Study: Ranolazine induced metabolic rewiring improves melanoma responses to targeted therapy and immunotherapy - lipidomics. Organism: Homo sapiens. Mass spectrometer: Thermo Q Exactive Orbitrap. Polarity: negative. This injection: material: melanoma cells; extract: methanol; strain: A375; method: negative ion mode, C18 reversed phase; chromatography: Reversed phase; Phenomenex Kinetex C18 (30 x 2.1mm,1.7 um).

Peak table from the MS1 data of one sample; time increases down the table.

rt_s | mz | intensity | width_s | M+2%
226 | 171.019 | 2.8e4 | 3 | -
226 | 150.066 | 8.6e4 | 47 | -
226 | 661.688 | 8.3e4 | 9 | -
226 | 211.109 | 8.2e4 | 47 | -
226 | 767.679 | 8.0e4 | 4 | -
226 | 169.098 | 7.9e4 | 47 | -
226 | 183.113 | 7.2e4 | 51 | -
226 | 163.087 | 5.9e4 | 41 | -
226 | 793.694 | 4.4e4 | 2 | -
226 | 153.868 | 4.1e4 | 5 | -
226 | 419.194 | 2.4e4 | 2 | -
226 | 164.082 | 5.6e4 | 39 | -
226 | 300.182 | 2.7e4 | 3 | -
227 | 156.066 | 2.6e4 | 4 | -
227 | 224.141 | 2.6e4 | 4 | -
228 | 886.555 | 2.9e4 | 3 | -
228 | 675.704 | 8.4e4 | 8 | -
228 | 885.903 | 7.1e4 | 7 | -
228 | 439.380 | 2.9e4 | 3 | -
228 | 267.234 | 2.6e4 | 3 | -
229 | 267.172 | 2.6e4 | 6 | -
229 | 225.161 | 3.1e4 | 10 | -
229 | 715.611 | 3.0e4 | 6 | -
230 | 231.135 | 4.8e4 | 37 | -
230 | 196.098 | 3.4e4 | 10 | -
230 | 177.103 | 2.6e4 | 3 | -
230 | 1109.923 | 3.0e4 | 2 | -
230 | 927.950 | 6.0e4 | 7 | -
230 | 126.055 | 2.9e4 | 7 | -
230 | 240.161 | 2.9e4 | 3 | -
230 | 214.189 | 2.6e4 | 7 | -
231 | 703.735 | 8.8e4 | 7 | -
231 | 228.124 | 6.2e4 | 41 | -
231 | 717.751 | 9.5e4 | 7 | -
231 | 785.672 | 8.4e4 | 11 | -
231 | 209.129 | 7.2e4 | 45 | -
231 | 225.150 | 3.2e4 | 15 | -
231 | 198.077 | 3.1e4 | 10 | -
232 | 150.055 | 4.9e4 | 51 | -
232 | 168.066 | 4.7e4 | 38 | -
232 | 137.071 | 1.3e5 | 58 | -
232 | 168.102 | 8.1e4 | 48 | -
232 | 170.082 | 6.1e4 | 36 | -
232 | 157.061 | 4.6e4 | 35 | -
232 | 141.066 | 4.6e4 | 37 | -
232 | 250.145 | 3.7e4 | 37 | -
232 | 268.156 | 3.3e4 | 4 | -
232 | 393.215 | 3.1e4 | 3 | -
232 | 177.092 | 3.0e4 | 9 | -
233 | 223.145 | 1.0e5 | 49 | -
233 | 269.151 | 9.1e4 | 51 | -
233 | 327.146 | 7.4e4 | 74 | -
233 | 139.087 | 5.4e4 | 43 | -
233 | 171.113 | 4.8e4 | 39 | -
233 | 515.287 | 4.4e4 | 58 | -
233 | 179.082 | 3.6e4 | 16 | -
233 | 238.145 | 3.5e4 | 10 | -
233 | 265.156 | 3.3e4 | 5 | -
233 | 257.151 | 3.3e4 | 10 | -
233 | 226.109 | 3.2e4 | 34 | -
233 | 248.141 | 3.0e4 | 11 | -
233 | 189.113 | 3.0e4 | 3 | -
233 | 198.113 | 5.5e4 | 40 | -
233 | 279.172 | 3.7e4 | 12 | -
233 | 427.198 | 5.0e4 | 57 | -
233 | 178.098 | 4.3e4 | 34 | -
233 | 200.129 | 4.0e4 | 36 | -
233 | 214.108 | 3.9e4 | 31 | -
233 | 239.140 | 3.9e4 | 34 | -
233 | 499.256 | 3.4e4 | 3 | -
233 | 319.141 | 3.0e4 | 4 | -
234 | 745.783 | 8.4e4 | 6 | -
234 | 969.997 | 5.2e4 | 7 | -
234 | 425.328 | 5.0e4 | 62 | -
234 | 453.396 | 4.8e4 | 62 | -
234 | 519.282 | 4.0e4 | 58 | -
234 | 353.307 | 3.8e4 | 17 | -
234 | 485.276 | 3.6e4 | 54 | -
234 | 421.210 | 3.4e4 | 2 | -
234 | 759.798 | 7.2e4 | 7 | -
234 | 893.740 | 7.1e4 | 4 | -
234 | 920.759 | 6.0e4 | 3 | -
234 | 325.239 | 5.2e4 | 31 | -
234 | 919.756 | 4.8e4 | 2 | -
234 | 360.240 | 4.7e4 | 23 | -
234 | 441.250 | 4.3e4 | 54 | -
234 | 517.303 | 3.4e4 | 11 | -
234 | 547.314 | 2.9e4 | 3 | -
234 | 419.267 | 2.9e4 | 3 | -
235 | 311.296 | 7.7e4 | 53 | -
235 | 489.271 | 5.7e4 | 68 | -
235 | 137.060 | 4.1e4 | 60 | -
235 | 355.250 | 3.6e4 | 58 | -
235 | 329.176 | 3.6e4 | 5 | -
235 | 329.234 | 3.4e4 | 5 | -
235 | 261.135 | 3.0e4 | 23 | -
235 | 153.091 | 7.1e4 | 72 | -
235 | 327.218 | 5.7e4 | 68 | -
235 | 269.176 | 5.3e4 | 67 | -
235 | 299.223 | 5.0e4 | 62 | -
235 | 263.951 | 4.2e4 | 24 | -
235 | 177.092 | 3.3e4 | 50 | -
235 | 447.261 | 3.3e4 | 11 | -
235 | 545.297 | 3.3e4 | 4 | -
235 | 178.087 | 3.2e4 | 33 | -
235 | 239.078 | 1.3e5 | 72 | -
235 | 299.187 | 9.2e4 | 85 | -
235 | 255.124 | 8.1e4 | 75 | -
235 | 285.171 | 6.3e4 | 71 | -
235 | 333.193 | 5.5e4 | 65 | -
235 | 457.209 | 4.3e4 | 58 | -
235 | 533.298 | 3.9e4 | 54 | -
235 | 156.102 | 3.8e4 | 34 | -
235 | 191.858 | 3.3e4 | 9 | -
235 | 393.214 | 3.2e4 | 5 | -
235 | 204.973 | 3.0e4 | 4 | -
235 | 537.490 | 3.0e4 | 7 | -
236 | 243.124 | 1.3e5 | 128 | -
236 | 212.129 | 1.1e5 | 50 | -
236 | 229.108 | 1.0e5 | 100 | -
236 | 227.129 | 8.6e4 | 80 | -
236 | 152.071 | 8.4e4 | 47 | -
236 | 216.124 | 7.4e4 | 49 | -
236 | 355.177 | 7.4e4 | 106 | -
236 | 473.240 | 6.7e4 | 65 | -
236 | 215.129 | 6.5e4 | 68 | -
236 | 182.082 | 6.2e4 | 41 | -
236 | 269.140 | 6.1e4 | 69 | -
236 | 195.114 | 5.6e4 | 40 | -
236 | 411.349 | 5.5e4 | 68 | -
236 | 197.082 | 5.2e4 | 67 | -
236 | 189.861 | 4.8e4 | 17 | -
236 | 242.140 | 4.8e4 | 35 | -
236 | 193.098 | 4.6e4 | 40 | -
236 | 200.093 | 4.4e4 | 62 | -
236 | 261.146 | 4.3e4 | 37 | -
236 | 255.161 | 4.3e4 | 62 | -
236 | 409.406 | 4.3e4 | 60 | -
236 | 211.145 | 4.3e4 | 37 | -
236 | 289.166 | 4.2e4 | 63 | -
236 | 253.109 | 4.2e4 | 62 | -
236 | 447.135 | 4.1e4 | 54 | -
236 | 231.143 | 4.0e4 | 33 | -
236 | 515.250 | 3.8e4 | 34 | -
236 | 425.365 | 3.8e4 | 52 | -
236 | 164.071 | 3.8e4 | 46 | -
236 | 257.213 | 3.5e4 | 10 | -
236 | 257.150 | 3.3e4 | 20 | -
236 | 365.267 | 3.2e4 | 12 | -
236 | 401.255 | 3.1e4 | 5 | -
236 | 243.160 | 1.0e5 | 63 | -
236 | 157.050 | 9.7e4 | 78 | -
236 | 227.093 | 8.8e4 | 67 | -
236 | 139.006 | 8.7e4 | 70 | -
236 | 411.158 | 8.6e4 | 22 | -
236 | 357.156 | 7.3e4 | 76 | -
236 | 297.280 | 6.2e4 | 69 | -
236 | 405.214 | 6.0e4 | 66 | -
236 | 355.286 | 5.3e4 | 64 | -
236 | 143.045 | 5.1e4 | 39 | -
236 | 210.113 | 5.0e4 | 39 | -
236 | 195.102 | 5.0e4 | 67 | -
236 | 167.090 | 4.7e4 | 39 | -
236 | 186.113 | 4.7e4 | 38 | -
236 | 218.877 | 4.7e4 | 17 | -
236 | 311.260 | 4.6e4 | 63 | -
236 | 127.050 | 4.6e4 | 35 | -
236 | 245.140 | 4.5e4 | 68 | -
236 | 361.224 | 4.4e4 | 64 | -
236 | 131.070 | 4.2e4 | 41 | -
236 | 244.156 | 4.2e4 | 36 | -
236 | 151.051 | 3.9e4 | 36 | -
236 | 501.235 | 3.9e4 | 57 | -
236 | 467.375 | 3.6e4 | 19 | -
236 | 371.245 | 3.6e4 | 9 | -
236 | 155.107 | 3.5e4 | 21 | -
236 | 194.049 | 3.5e4 | 27 | -
236 | 192.103 | 3.4e4 | 25 | -
236 | 507.282 | 3.3e4 | 10 | -
237 | 313.166 | 1.0e5 | 106 | -
237 | 199.097 | 9.8e4 | 98 | -
237 | 213.113 | 6.2e4 | 74 | -
237 | 214.145 | 6.0e4 | 43 | -
237 | 224.129 | 6.0e4 | 38 | -
237 | 139.076 | 5.7e4 | 65 | -
237 | 457.245 | 5.4e4 | 69 | -
237 | 290.970 | 4.1e4 | 16 | -
237 | 165.066 | 4.0e4 | 35 | -
237 | 495.443 | 3.6e4 | 18 | -
237 | 413.255 | 3.5e4 | 14 | -
237 | 151.076 | 3.4e4 | 59 | -
237 | 349.188 | 3.4e4 | 55 | -
237 | 487.219 | 3.4e4 | 25 | -
237 | 145.050 | 3.3e4 | 22 | -
237 | 330.165 | 3.3e4 | 5 | -
237 | 297.099 | 3.2e4 | 51 | -
237 | 367.286 | 3.2e4 | 8 | -
237 | 240.161 | 3.1e4 | 3 | -
237 | 189.040 | 3.1e4 | 10 | -
237 | 197.154 | 3.1e4 | 5 | -
